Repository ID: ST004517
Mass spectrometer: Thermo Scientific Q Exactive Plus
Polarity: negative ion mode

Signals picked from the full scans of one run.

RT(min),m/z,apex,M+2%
13.87,84.008,1.1e5,-
13.87,789.195,1.0e5,-
13.87,853.234,9.9e4,-
13.87,449.264,9.5e4,-
13.87,401.092,8.7e4,-
13.88,917.250,1.3e5,-
13.88,249.150,1.0e5,-
13.88,560.361,1.6e5,-
13.88,323.260,1.5e5,-
13.88,981.248,1.1e5,-
13.89,425.340,1.6e5,-
13.89,543.332,1.3e5,-
13.89,464.350,1.0e5,-
13.89,365.271,9.5e4,-
13.90,446.329,2.0e5,-
13.90,462.182,1.8e5,10
13.92,356.187,2.3e5,-
13.92,1045.263,1.0e5,-
13.92,543.371,8.9e4,-
13.92,569.334,1.6e5,-
13.92,513.255,9.6e4,-
13.92,384.237,9.0e4,-
13.94,412.344,6.9e5,-
13.94,527.306,1.7e5,-
13.94,663.510,1.7e5,-
13.94,689.496,1.7e5,-
13.94,478.295,1.3e5,-
13.94,418.159,9.4e4,-
13.95,231.932,7.7e5,-
13.95,384.276,7.1e5,-
13.95,300.245,4.6e5,-
13.95,443.279,3.9e5,-
13.95,440.188,2.9e5,-
13.95,697.540,2.8e5,-
13.95,117.929,2.7e5,-
13.95,362.256,2.7e5,-
13.95,525.308,2.3e5,-
13.95,187.942,1.8e5,-
13.95,495.311,1.7e5,-
13.95,382.182,1.6e5,-
13.95,114.934,1.3e5,-
13.95,489.360,1.1e5,-
13.95,486.194,1.1e5,-
13.95,413.095,1.1e5,-
13.95,339.200,9.9e4,-
13.96,357.219,1.2e5,-
13.97,505.225,2.8e5,-
13.97,481.282,2.8e5,-
13.97,413.339,1.2e5,-
13.97,433.297,1.2e5,-
13.99,677.526,4.0e5,12
13.99,406.258,3.0e5,-
13.99,474.246,2.0e5,-
13.99,474.287,1.8e5,-
13.99,461.328,1.5e5,-
13.99,479.339,1.5e5,-
13.99,457.258,1.2e5,-
13.99,146.966,1.1e5,-
14.00,435.235,3.5e5,-
14.00,270.943,2.0e5,-
14.00,269.213,9.5e4,-
14.00,392.282,1.4e5,-
14.00,80.012,1.1e5,-
14.02,437.255,4.0e5,-
14.02,407.292,3.9e5,-
14.02,480.311,3.2e5,-
14.02,358.253,1.7e5,-
14.03,419.281,2.3e5,-
14.03,293.249,2.3e5,-
14.03,385.271,8.5e4,-
14.05,309.175,6.5e5,-
14.06,451.329,3.5e5,5
14.06,354.212,1.4e5,-
14.08,413.339,2.1e5,-
14.08,452.350,1.3e5,-
14.08,490.340,1.3e5,-
14.08,124.002,8.7e5,-
14.08,101.981,4.4e5,-
14.08,393.229,4.2e5,-
14.08,365.232,2.5e5,-
14.08,343.250,1.7e5,-
14.08,397.170,1.3e5,-
14.09,451.355,1.1e5,-
14.09,490.366,9.7e4,-
14.11,271.229,9.0e5,-
14.11,89.025,2.7e5,-
14.11,191.008,4.5e5,-
14.11,190.929,2.4e5,-
14.11,212.938,1.3e5,-
14.11,185.950,1.0e5,-
14.12,146.939,1.1e5,-
14.12,419.317,9.4e4,14
14.12,355.959,8.7e4,-
14.12,113.989,8.6e4,-
14.13,84.991,7.6e5,-
14.13,151.997,2.9e5,-
14.14,180.974,1.9e5,-
14.14,248.961,1.7e5,-
14.14,287.972,1.7e5,-
14.14,219.984,1.5e5,-
